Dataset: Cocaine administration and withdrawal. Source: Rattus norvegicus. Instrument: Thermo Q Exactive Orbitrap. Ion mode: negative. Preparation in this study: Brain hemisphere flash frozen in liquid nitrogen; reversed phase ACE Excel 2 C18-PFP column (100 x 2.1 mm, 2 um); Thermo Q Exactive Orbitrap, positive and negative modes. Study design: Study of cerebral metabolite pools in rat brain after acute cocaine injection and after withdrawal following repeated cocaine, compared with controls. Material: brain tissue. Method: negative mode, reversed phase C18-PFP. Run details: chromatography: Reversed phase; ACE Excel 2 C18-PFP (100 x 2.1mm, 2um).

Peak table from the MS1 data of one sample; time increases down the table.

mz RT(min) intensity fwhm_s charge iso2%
167.1 1.53 2.1e4 3 - -
700.1 1.53 1.2e4 2 - -
301.2 1.53 1.0e4 2 - -
541.0 1.53 8.6e3 2 - -
475.2 1.53 7.6e3 2 - -
197.1 1.53 7.1e3 33 - -
277.2 1.53 5.7e3 2 - -
622.0 1.54 2.3e4 1 1 15
350.1 1.54 1.5e4 5 1 20
302.1 1.54 8.4e3 3 - -
274.1 1.54 2.5e4 2 - -
259.2 1.54 1.7e4 2 1 -
206.1 1.54 1.3e4 2 1 -
476.2 1.54 8.9e3 2 - -
389.2 1.54 8.3e3 2 - -
257.1 1.55 3.0e4 2 - -
811.1 1.55 2.4e4 2 1 17
680.0 1.55 1.8e4 3 1 28
165.0 1.55 1.8e4 3 - -
228.1 1.55 1.1e4 2 - -
627.1 1.55 8.7e3 1 1 -
427.2 1.55 8.3e3 2 - -
663.1 1.55 7.1e3 1 - -
305.2 1.55 6.1e3 1 - -
567.3 1.56 1.9e4 2 1 -
294.2 1.56 1.8e4 2 1 -
451.1 1.56 1.2e4 2 - -
629.1 1.56 8.4e3 5 - -
503.2 1.56 8.0e3 3 1 -
736.1 1.56 7.0e3 2 - -
834.4 1.56 6.6e3 3 - -
835.1 1.57 1.2e4 3 - -
720.2 1.57 6.5e3 3 - -
135.0 1.57 3.6e4 2 1 -
542.8 1.57 2.8e4 3 1 -
802.1 1.57 2.5e4 1 - -
330.1 1.57 2.1e4 2 1 -
597.9 1.57 1.4e4 1 1 18
825.1 1.57 1.4e4 3 1 -
301.2 1.57 8.6e3 2 - -
697.1 1.58 3.2e4 1 1 -
208.1 1.58 2.2e4 2 1 -
420.2 1.58 1.5e4 2 - -
557.2 1.58 9.8e3 3 1 -
307.1 1.58 7.0e3 2 1 -
429.2 1.59 5.3e4 2 1 4
229.1 1.59 1.4e4 2 - -
434.2 1.59 7.8e3 14 - -
551.1 1.59 6.2e3 2 - -
858.9 1.59 6.0e3 2 - -
567.0 1.60 2.0e4 2 - -
664.0 1.60 1.4e4 1 1 -
409.2 1.60 8.8e3 2 1 -
369.1 1.60 2.9e4 2 1 18
372.2 1.60 2.3e4 2 1 24
761.1 1.60 1.3e4 2 1 -
752.9 1.60 1.1e4 2 - -
592.2 1.60 5.9e3 2 1 -
696.0 1.61 6.7e3 3 - -
663.1 1.61 6.6e3 4 - -
453.2 1.61 6.5e3 3 - -
243.1 1.61 6.5e3 2 - -
287.0 1.61 6.2e3 2 - -
322.1 1.61 5.9e3 4 - -
259.2 1.62 3.1e4 2 1 -
977.8 1.62 1.9e4 3 1 -
825.0 1.62 1.3e4 2 - -
587.3 1.62 1.3e4 2 1 -
769.0 1.62 1.2e4 1 1 21
896.3 1.62 1.0e4 4 1 -
870.2 1.62 1.0e4 2 1 -
126.1 1.62 1.0e4 2 - -
435.2 1.62 7.9e3 4 - -
610.8 1.62 6.8e3 2 - -
288.1 1.62 6.1e3 2 - -
316.1 1.63 2.0e4 2 - -
330.2 1.63 1.5e4 3 1 -
881.9 1.63 6.8e3 2 1 -
228.1 1.63 2.7e4 2 - -
383.2 1.63 2.3e4 2 - -
134.0 1.63 1.2e4 2 - -
301.2 1.63 5.9e3 2 - -
393.1 1.64 1.5e4 3 - -
251.2 1.64 1.1e4 2 - -
454.2 1.65 1.4e4 2 1 19
677.2 1.65 8.8e3 2 - -
419.2 1.65 8.3e3 2 - -
445.2 1.65 7.6e3 4 - -
590.1 1.65 6.3e3 2 - -
436.3 1.66 1.3e4 2 - -
255.2 1.66 1.3e4 5 - -
542.2 1.66 9.6e3 2 - -
452.2 1.66 9.0e3 10 - -
386.3 1.66 6.6e3 2 - -
618.4 1.66 6.2e3 2 - -
971.2 1.66 5.9e3 7 1 -
158.1 1.67 2.4e4 2 1 -
619.2 1.67 1.4e4 2 1 -
316.1 1.67 1.8e4 2 1 -
137.0 1.67 1.7e4 3 1 -
